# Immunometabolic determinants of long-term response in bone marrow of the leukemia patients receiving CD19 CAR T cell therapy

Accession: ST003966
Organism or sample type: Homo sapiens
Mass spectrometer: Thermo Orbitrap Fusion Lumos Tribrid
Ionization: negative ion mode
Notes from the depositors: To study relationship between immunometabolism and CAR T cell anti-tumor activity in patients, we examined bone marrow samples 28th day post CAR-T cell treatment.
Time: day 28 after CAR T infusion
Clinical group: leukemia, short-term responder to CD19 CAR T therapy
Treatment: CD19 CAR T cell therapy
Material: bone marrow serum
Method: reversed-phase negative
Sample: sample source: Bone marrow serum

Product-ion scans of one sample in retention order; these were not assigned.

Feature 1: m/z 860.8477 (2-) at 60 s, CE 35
```text
112.9852=100
178.2938=4
180.9725=18
248.9597=74
249.9631=1
316.9471=56
317.9500=1
384.9338=35
452.9216=48
520.9085=35
588.8957=22
656.8834=9
724.8704=7
792.8572=6
860.8441=4
928.8306=4
996.8188=2
1064.8009=1
```

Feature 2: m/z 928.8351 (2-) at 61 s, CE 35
```text
104.9535=3
112.9852=100
178.2914=6
178.3017=5
180.9725=19
238.9304=2
240.9278=2
248.9597=81
306.9182=2
308.9156=2
316.9472=59
316.9692=1
384.9340=44
442.8945=2
452.9218=35
512.8799=1
520.9088=55
530.7966=1
588.7568=2
588.8961=34
656.8838=16
724.7299=2
724.8710=6
792.8588=7
860.8453=6
928.8328=5
996.8216=3
1064.8055=2
```

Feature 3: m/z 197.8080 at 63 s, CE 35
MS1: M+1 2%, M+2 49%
```text
160.8414=39
162.8384=100
197.8071=14
```

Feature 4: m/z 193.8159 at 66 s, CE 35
```text
50.9615=2
59.0134=6
71.0133=3
72.9928=3
75.0084=5
84.8995=2
89.0202=2
103.0030=2
135.0296=3
158.8459=100
176.8049=2
193.8149=13
```

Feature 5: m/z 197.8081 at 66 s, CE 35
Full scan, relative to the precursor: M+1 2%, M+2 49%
```text
160.8419=39
162.8388=100
197.8076=15
```

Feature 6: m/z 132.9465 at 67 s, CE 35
```text
78.9585=100
96.9690=59
97.9307=2
```

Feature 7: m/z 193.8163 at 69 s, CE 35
```text
41.9981=2
44.9978=2
48.0277=2
52.9132=2
59.0135=3
75.0083=8
135.0293=4
158.8459=100
193.8147=12
```

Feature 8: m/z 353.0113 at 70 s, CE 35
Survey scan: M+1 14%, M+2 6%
```text
92.9275=18
94.9245=17
96.9405=11
98.9561=4
114.9510=49
123.9513=6
138.9509=15
139.9826=6
150.0033=5
150.9509=7
156.9615=15
165.9617=15
165.9982=5
167.9774=17
178.9695=4
183.9722=25
191.9773=12
193.9929=10
211.9670=25
219.0244=4
219.9723=5
221.0402=10
223.0193=5
236.9985=5
237.0351=31
265.0297=100
309.0197=30
353.0092=21
```

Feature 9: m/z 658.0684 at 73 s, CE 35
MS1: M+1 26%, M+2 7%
```text
183.9932=2
184.9408=7
200.9721=5
203.9591=2
212.0244=19
212.9720=1
226.9753=3
227.9830=9
245.9934=9
256.0141=25
274.0246=3
300.0039=38
343.9934=100
344.0137=1
```

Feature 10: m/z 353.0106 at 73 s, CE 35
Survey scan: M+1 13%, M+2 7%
```text
96.9405=12
98.9562=4
114.9510=49
123.9513=7
138.9509=12
139.9825=6
150.0032=6
150.9509=7
156.9615=13
165.9617=15
165.9981=5
167.9774=18
178.9696=4
183.9722=27
191.9774=11
193.9930=10
211.9670=24
219.0243=5
219.9720=6
221.0401=10
223.0194=5
236.9986=5
237.0350=31
250.0064=4
263.0005=4
265.0297=100
309.0197=34
353.0092=23
```

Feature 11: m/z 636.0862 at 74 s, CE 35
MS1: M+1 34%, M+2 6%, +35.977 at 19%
```text
156.9823=2
168.9824=1
183.9933=2
184.9408=8
200.9720=7
203.9591=3
212.0243=22
212.9719=1
226.9751=4
227.9828=9
245.9933=11
256.0140=30
271.9724=1
274.0247=3
300.0039=42
343.9934=100
```

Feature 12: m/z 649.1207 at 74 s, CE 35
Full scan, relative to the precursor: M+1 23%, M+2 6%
```text
86.0242=3
88.0399=4
114.0554=9
126.0166=6
154.0478=15
159.1132=5
179.0793=3
207.0741=4
211.0691=3
223.0691=6
225.0847=34
230.0012=3
237.0484=3
245.0509=5
269.0742=12
273.0717=5
285.0432=4
289.0408=3
291.0822=30
313.0641=100
315.0405=2
331.0016=23
335.0464=3
336.0066=2
353.0093=3
357.0278=71
374.9910=32
649.1186=6
```

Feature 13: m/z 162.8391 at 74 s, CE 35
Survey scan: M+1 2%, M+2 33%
```text
41.0028=3
43.0185=5
44.9978=6
51.0354=2
58.0294=2
59.0134=8
75.0084=3
80.1164=2
82.8681=2
92.9954=3
94.9245=8
105.0187=7
118.9922=4
162.8384=100
```

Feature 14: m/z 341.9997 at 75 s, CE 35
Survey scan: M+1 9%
```text
80.9506=9
87.9451=9
94.9661=23
96.9454=9
96.9820=8
105.9458=23
110.9611=20
110.9974=13
139.9636=29
140.9715=49
154.9508=9
154.9871=53
166.9742=17
166.9872=14
167.9951=8
181.1057=8
181.9977=28
182.9454=49
188.9931=11
198.9767=64
201.9638=42
210.0290=100
224.9797=39
225.9877=15
243.9977=34
254.0188=68
298.0085=46
341.9980=40
```

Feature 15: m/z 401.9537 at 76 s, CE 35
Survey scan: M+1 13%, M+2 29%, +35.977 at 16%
```text
96.9615=7
107.9410=6
112.9566=7
124.9928=5
137.9882=5
141.9595=7
142.9668=20
156.9462=6
156.9825=24
168.9699=7
168.9825=16
169.9909=4
183.9934=24
184.9409=61
185.9490=6
186.9933=4
200.9723=50
203.9592=28
212.0245=86
212.9723=6
226.9754=25
227.9832=35
245.9939=33
256.0145=71
274.0246=8
300.0045=50
343.9940=100
344.9990=3
```

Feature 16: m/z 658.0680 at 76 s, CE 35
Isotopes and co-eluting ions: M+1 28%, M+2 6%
```text
183.9932=2
184.9408=7
200.9721=5
203.9591=2
212.0244=20
212.9720=1
226.9752=3
227.9829=9
245.9934=9
256.0141=26
271.9726=1
274.0245=3
300.0039=39
343.9934=100
344.0137=1
```

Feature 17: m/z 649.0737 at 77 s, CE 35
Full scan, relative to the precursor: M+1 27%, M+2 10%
```text
86.0242=3
88.0399=3
114.0554=7
126.0166=5
154.0478=13
179.0794=3
207.0741=3
211.0690=3
211.9670=3
223.0691=5
225.0847=30
233.9487=3
237.0483=3
251.9595=4
265.0297=4
269.0742=10
273.0713=3
276.9907=3
291.0822=12
309.0196=3
313.0641=100
315.0403=4
331.0016=52
336.0067=4
353.0092=6
356.9914=3
357.0277=30
374.9910=75
```

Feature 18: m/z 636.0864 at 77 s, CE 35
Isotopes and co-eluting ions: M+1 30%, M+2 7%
```text
142.9669=1
156.9825=2
168.9823=1
183.9932=3
184.9408=9
185.9486=1
200.9720=8
203.9590=3
212.0243=24
212.9720=2
226.9751=4
227.9829=10
245.9933=12
256.0141=31
274.0245=4
300.0039=41
343.9934=100
```

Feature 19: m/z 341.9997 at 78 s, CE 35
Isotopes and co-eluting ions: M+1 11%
```text
94.9661=20
96.9819=8
105.9457=31
110.9610=15
110.9973=18
122.9976=8
138.9560=14
139.9637=48
140.9714=57
154.9511=13
154.9870=52
166.0390=8
166.9746=27
166.9872=12
180.9903=12
181.9977=25
182.9454=55
188.9925=15
198.9767=91
201.9637=54
210.0290=100
210.9774=9
224.9798=39
225.9875=31
243.9979=28
254.0189=72
298.0082=47
341.9977=39
```

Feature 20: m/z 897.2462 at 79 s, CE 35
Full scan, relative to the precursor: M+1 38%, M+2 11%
```text
114.0554=3
126.0166=2
128.0322=1
154.0478=6
207.0741=1
211.0692=2
223.0691=2
225.0847=15
237.0486=1
269.0741=5
291.0822=3
313.0641=100
605.1545=4
```

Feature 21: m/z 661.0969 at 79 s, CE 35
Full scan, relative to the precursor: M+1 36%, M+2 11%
```text
96.9405=2
114.9511=7
138.9511=2
153.9983=2
156.9616=4
167.9777=5
183.9725=3
207.0248=5
207.9725=2
209.0040=4
211.9674=2
222.9834=3
223.0199=3
225.0355=6
237.0355=3
248.9626=3
248.9992=3
251.0146=23
264.0225=3
281.0047=3
281.0252=7
295.0048=4
315.0414=3
324.9951=6
343.9941=2
344.9973=2
368.9833=19
369.0052=100
```

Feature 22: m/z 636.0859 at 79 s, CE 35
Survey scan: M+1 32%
```text
156.9824=1
183.9932=1
184.9408=7
185.9428=1
200.9720=6
201.9761=1
203.9590=4
212.0242=16
213.0270=8
217.9747=1
226.9755=2
227.9826=6
228.9856=3
241.9987=2
245.9934=7
246.9957=4
255.0062=33
256.0140=18
257.0176=15
259.0013=1
274.0249=2
275.0279=2
285.9883=2
300.0039=26
301.0066=19
326.9912=6
343.9933=58
344.9988=100
```

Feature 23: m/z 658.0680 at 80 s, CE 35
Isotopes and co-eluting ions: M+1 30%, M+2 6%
```text
183.9932=2
184.9408=8
200.9720=6
203.9590=2
212.0243=21
212.9720=1
226.9751=3
227.9829=9
245.9933=10
256.0140=27
274.0244=3
300.0038=41
343.9933=100
344.0137=1
```

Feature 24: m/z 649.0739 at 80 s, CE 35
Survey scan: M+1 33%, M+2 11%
```text
86.0242=3
114.0554=7
126.0166=5
154.0478=11
179.0794=3
207.0741=3
211.0690=3
211.9671=3
223.0691=5
225.0847=30
233.9489=3
237.0483=3
251.9594=4
265.0298=3
266.9960=3
269.0742=9
273.0716=3
276.9909=3
291.0822=10
309.0198=3
313.0641=100
315.0404=4
331.0016=56
336.0066=4
353.0094=7
356.9913=3
357.0278=24
374.9910=84
```

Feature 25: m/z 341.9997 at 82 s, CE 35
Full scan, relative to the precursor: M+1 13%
```text
87.9451=10
94.9663=16
96.9455=10
104.9502=9
105.9458=28
110.9610=20
110.9975=11
135.9924=12
139.9637=56
140.9714=51
152.9718=12
154.9869=58
166.9744=19
166.9869=20
180.9901=13
181.9979=35
182.9454=58
183.9536=9
188.9923=17
198.9767=91
201.9638=58
210.0288=100
224.9797=42
225.9875=35
243.9981=37
254.0188=69
298.0087=50
341.9981=40
```

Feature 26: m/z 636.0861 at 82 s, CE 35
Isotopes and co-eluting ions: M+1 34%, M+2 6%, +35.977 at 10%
```text
142.9668=1
156.9824=1
183.9932=3
184.9408=7
200.9721=7
203.9590=3
212.0244=23
212.9720=1
226.9751=4
227.9829=10
245.9934=11
256.0141=29
271.9726=1
274.0245=4
300.0040=40
343.9934=100
```

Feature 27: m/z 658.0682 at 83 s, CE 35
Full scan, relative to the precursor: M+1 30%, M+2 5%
```text
183.9931=2
184.9408=7
200.9720=5
203.9591=3
212.0243=18
212.9718=1
226.9751=3
227.9829=9
245.9933=9
256.0141=27
271.9724=1
274.0245=3
300.0039=38
343.9934=100
```

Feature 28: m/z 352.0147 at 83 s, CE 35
```text
96.9405=9
113.9549=21
114.9511=52
123.9513=8
137.9548=6
138.9511=13
150.9510=6
155.9655=6
156.9616=14
164.9657=7
165.9619=15
167.9776=15
182.9763=12
183.9725=25
191.9775=10
193.9933=11
210.9712=11
211.9673=23
219.9722=6
221.0405=9
236.0395=14
237.0354=34
263.0007=7
264.0343=54
265.0302=100
308.0245=16
309.0204=31
352.0141=10
```

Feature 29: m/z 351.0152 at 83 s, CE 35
```text
94.9452=8
112.9558=45
113.9550=10
121.9561=6
136.9557=12
137.9874=5
148.0081=5
148.9556=8
154.9665=13
163.9667=16
165.9823=16
177.9825=4
181.9773=28
182.9763=5
189.9823=8
191.9980=9
209.9720=28
217.9771=5
219.0450=13
221.0248=4
235.0036=7
235.0402=28
236.0394=7
263.0350=100
264.0342=19
307.0253=32
308.0243=9
351.0146=25
```

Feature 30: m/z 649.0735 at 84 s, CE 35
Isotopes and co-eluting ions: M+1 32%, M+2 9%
```text
86.0243=2
114.0554=9
126.0166=6
128.0322=2
154.0478=15
179.0793=3
207.0741=3
211.0691=4
211.9670=5
223.0690=6
225.0847=33
233.9490=4
237.0484=4
248.9985=3
251.9594=5
255.0587=2
265.0298=4
269.0743=11
276.9909=5
288.9908=2
291.0824=6
309.0199=3
313.0641=100
331.0016=71
336.0068=5
353.0093=7
357.0278=16
374.9910=90
```

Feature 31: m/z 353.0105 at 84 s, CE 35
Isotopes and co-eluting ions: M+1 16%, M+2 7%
```text
96.9405=7
98.9562=5
114.9510=50
123.9513=5
138.9509=12
139.9826=4
150.0032=5
150.9509=7
156.9615=14
165.9617=14
165.9981=5
167.9774=13
179.9773=4
183.9723=26
185.9879=5
191.9774=10
193.9929=8
211.9670=26
219.0243=4
219.9721=5
221.0401=11
223.0194=4
236.9986=5
237.0350=31
250.0065=4
265.0297=100
309.0197=30
353.0093=19
```

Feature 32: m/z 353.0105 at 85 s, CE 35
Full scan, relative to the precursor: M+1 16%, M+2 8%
```text
96.9406=7
114.9511=52
115.9510=31
116.9477=6
123.9514=6
138.9511=6
139.9511=7
150.9513=6
156.9616=13
157.9618=8
165.9619=8
166.9619=6
167.9776=6
168.9782=5
183.9725=18
184.9729=16
192.9781=6
193.9933=5
211.9673=14
212.9687=17
222.0423=9
237.0355=10
238.0002=6
238.0371=25
265.0302=19
266.0320=100
267.0271=12
310.0222=33
```

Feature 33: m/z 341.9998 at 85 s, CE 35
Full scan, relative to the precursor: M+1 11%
```text
80.9506=8
87.9452=8
94.9662=17
96.9454=10
105.9457=23
110.9610=14
110.9974=11
122.9976=12
139.9636=40
140.9715=43
151.9642=9
154.9871=41
166.9744=22
166.9873=15
180.9898=12
181.9979=16
182.9456=50
184.9974=11
188.9926=17
198.9767=76
201.9638=34
210.0291=100
224.9796=27
225.9874=26
243.9979=34
254.0188=58
298.0083=45
341.9980=32
```

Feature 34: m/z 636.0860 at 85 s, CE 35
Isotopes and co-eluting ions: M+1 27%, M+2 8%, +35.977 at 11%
```text
156.9826=1
183.9930=1
184.9407=7
200.9721=6
203.9591=3
212.0242=19
212.9720=1
226.9747=3
227.9828=9
245.9932=10
256.0139=27
274.0245=3
300.0039=37
343.9933=100
```

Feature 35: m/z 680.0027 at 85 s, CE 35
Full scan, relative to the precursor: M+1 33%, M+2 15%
```text
156.9822=1
183.9931=2
184.9407=7
200.9719=6
203.9589=3
212.0242=19
212.9720=1
226.9751=3
227.9828=9
245.9932=10
256.0139=28
274.0243=4
300.0038=37
343.9932=100
344.9985=3
```

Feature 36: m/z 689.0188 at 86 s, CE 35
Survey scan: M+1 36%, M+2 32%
```text
183.9721=2
184.9408=3
200.9720=2
211.9669=4
212.0243=8
221.0403=2
227.9830=4
236.9983=1
237.0350=8
245.9933=4
256.0140=11
264.0337=1
265.0297=65
266.0312=1
274.0246=1
300.0039=16
308.0242=1
309.0196=51
343.9934=48
352.0137=2
353.0092=100
354.0115=2
355.0068=1
```

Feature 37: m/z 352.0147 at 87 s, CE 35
```text
96.9405=9
113.9549=27
114.9511=56
123.9514=7
138.9511=12
150.0033=7
155.9653=7
156.9616=14
164.9659=8
165.9619=15
166.9815=8
167.9775=14
182.9763=14
183.9725=28
191.9776=11
193.9933=8
210.9711=13
211.9673=29
220.0439=6
221.0405=11
236.0393=17
236.9986=6
237.0354=33
264.0342=47
265.0302=100
308.0248=15
309.0203=24
352.0145=9
```

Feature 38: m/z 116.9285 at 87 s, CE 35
```text
73.0290=3
74.0243=1
99.9252=100
116.9279=56
```

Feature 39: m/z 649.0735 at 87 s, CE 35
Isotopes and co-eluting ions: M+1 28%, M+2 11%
```text
86.0243=3
88.0400=2
114.0554=10
126.0166=6
128.0320=3
154.0478=13
179.0793=2
207.0739=4
211.0692=4
211.9670=5
223.0691=5
225.0847=33
233.9488=5
237.0484=4
248.9983=3
251.9597=5
265.0297=5
269.0744=11
276.9907=6
291.0826=3
309.0199=3
313.0641=100
331.0016=72
336.0070=6
353.0094=6
357.0277=7
374.9910=100
649.0689=2
```

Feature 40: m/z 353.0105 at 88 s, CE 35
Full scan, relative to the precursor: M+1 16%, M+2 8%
```text
96.9405=8
98.9562=4
114.9510=48
123.9513=6
138.9509=11
150.0033=6
150.9509=7
156.9615=15
165.9617=15
165.9981=5
167.9774=15
177.9982=4
178.9696=4
183.9723=27
185.9879=4
191.9774=11
193.9929=8
211.9670=25
219.0244=5
219.9721=6
221.0401=9
223.0194=4
236.9985=7
237.0350=32
250.0065=4
265.0297=100
309.0197=33
353.0093=22
```

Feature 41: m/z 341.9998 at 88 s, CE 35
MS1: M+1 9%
```text
50.9785=10
58.9693=11
61.0102=10
80.9507=12
94.9664=23
105.9457=31
110.9611=31
139.9638=52
140.9713=46
154.9505=14
154.9873=52
166.9743=22
181.9979=34
182.9455=67
198.9766=78
201.9635=43
204.7938=10
210.0292=100
210.9764=13
224.9798=50
225.9875=30
243.9981=47
253.9646=11
254.0189=90
271.9369=11
298.0085=62
301.2047=12
341.9990=31
```

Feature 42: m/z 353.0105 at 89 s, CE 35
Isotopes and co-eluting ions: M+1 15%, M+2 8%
```text
96.9407=8
97.9405=6
114.9510=51
115.9509=27
116.9476=8
138.9509=10
150.9510=6
156.9614=15
165.9618=13
166.9619=9
167.0199=5
167.9774=11
168.9775=7
183.9723=17
184.9729=14
192.9781=7
194.9959=6
211.9669=15
212.9686=17
220.9744=5
222.0416=12
237.0347=5
238.0364=25
265.0297=17
266.0313=100
267.0264=12
310.0214=42
311.0161=6
```

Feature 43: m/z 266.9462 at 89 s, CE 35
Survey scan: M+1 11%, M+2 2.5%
```text
98.9553=4
109.9333=25
117.9496=1
121.9989=100
123.0068=6
125.9282=19
133.9444=10
149.9395=2
152.9390=2
165.0046=69
166.0124=6
248.9346=6
```

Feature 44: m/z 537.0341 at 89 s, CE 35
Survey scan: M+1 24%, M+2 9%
```text
96.9405=4
114.9510=20
138.9509=6
153.9982=7
156.9614=8
165.9617=3
167.9774=12
183.9722=7
193.0451=3
207.0244=10
207.9721=5
209.0037=7
211.9670=5
222.9830=5
223.0193=5
225.0350=13
234.9830=3
235.9907=3
237.0349=6
248.9621=5
248.9984=5
251.0142=44
264.0217=5
267.0091=3
281.0245=8
295.0040=6
369.0040=100
370.0054=4
```

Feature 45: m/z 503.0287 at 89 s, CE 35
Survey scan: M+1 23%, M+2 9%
```text
96.0198=1
124.0146=3
167.0202=100
168.0235=1
251.0142=3
```

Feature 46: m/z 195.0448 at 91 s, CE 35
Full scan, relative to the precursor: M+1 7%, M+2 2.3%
```text
41.0028=4
41.0361=2
42.0091=10
44.0248=7
45.0310=6
59.0467=8
60.0530=32
61.0260=3
61.0592=25
67.0185=3
68.0248=5
69.0310=5
70.0373=1
87.0083=3
87.0416=19
88.0145=47
88.0478=58
89.0208=100
89.0541=27
90.0271=18
111.0082=2
112.0144=34
113.0207=82
114.0269=63
131.0314=1
132.0375=4
160.8414=8
195.0438=3
```

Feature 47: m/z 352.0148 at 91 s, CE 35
```text
96.9405=10
113.9549=20
114.9511=49
123.9513=6
137.9550=6
138.9511=13
150.9510=6
155.9653=6
156.9616=13
164.9657=7
165.9618=17
166.9813=8
167.9777=15
182.9763=14
183.9725=27
191.9775=11
193.9933=8
210.9711=11
211.9674=25
221.0404=12
236.0393=13
237.0353=29
250.0068=6
264.0342=47
265.0302=100
308.0245=13
309.0204=31
352.0140=9
```

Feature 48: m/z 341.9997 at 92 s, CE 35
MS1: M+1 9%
```text
67.0315=8
80.9506=14
94.9662=26
96.9456=10
105.9458=30
110.9610=24
139.9637=49
140.9714=49
154.9872=48
166.9744=27
166.9870=13
167.0200=10
180.9905=18
181.9980=41
182.9454=48
183.9535=14
188.9922=15
198.9767=84
201.9637=49
210.0290=100
217.2084=8
224.2474=9
224.9796=31
225.9877=39
243.9979=25
254.0187=76
298.0086=47
341.9982=28
```

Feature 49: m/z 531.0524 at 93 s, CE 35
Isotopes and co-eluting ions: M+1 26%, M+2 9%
```text
87.0416=1
88.0146=3
88.0478=4
89.0208=6
89.0541=2
90.0271=1
112.0145=9
113.0207=24
114.0269=21
132.0375=2
177.0335=2
195.0439=100
195.0646=1
196.0473=2
237.0350=2
265.0298=10
309.0198=6
353.0094=6
```

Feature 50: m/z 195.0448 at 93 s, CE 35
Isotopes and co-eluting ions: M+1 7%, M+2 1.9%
```text
42.0091=8
44.0247=8
45.0311=7
59.0467=6
60.0501=5
60.0530=21
61.0563=18
61.0592=15
62.0626=14
69.0280=6
70.0344=5
87.0416=8
88.0145=35
88.0449=17
88.0479=29
89.0179=31
89.0208=76
89.0512=50
89.0543=11
90.0242=67
90.0273=11
90.0574=26
91.0304=12
112.0144=8
113.0178=36
113.0210=9
114.0240=100
115.0303=72
```

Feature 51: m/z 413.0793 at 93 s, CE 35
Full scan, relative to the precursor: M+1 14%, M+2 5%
```text
60.0530=2
61.0593=1
87.0416=3
88.0146=6
88.0479=8
89.0208=14
89.0541=4
90.0271=2
111.0082=1
112.0145=17
113.0208=45
114.0269=36
131.0312=1
132.0376=4
133.0437=1
176.0273=1
177.0335=2
195.0439=100
196.0478=3
```
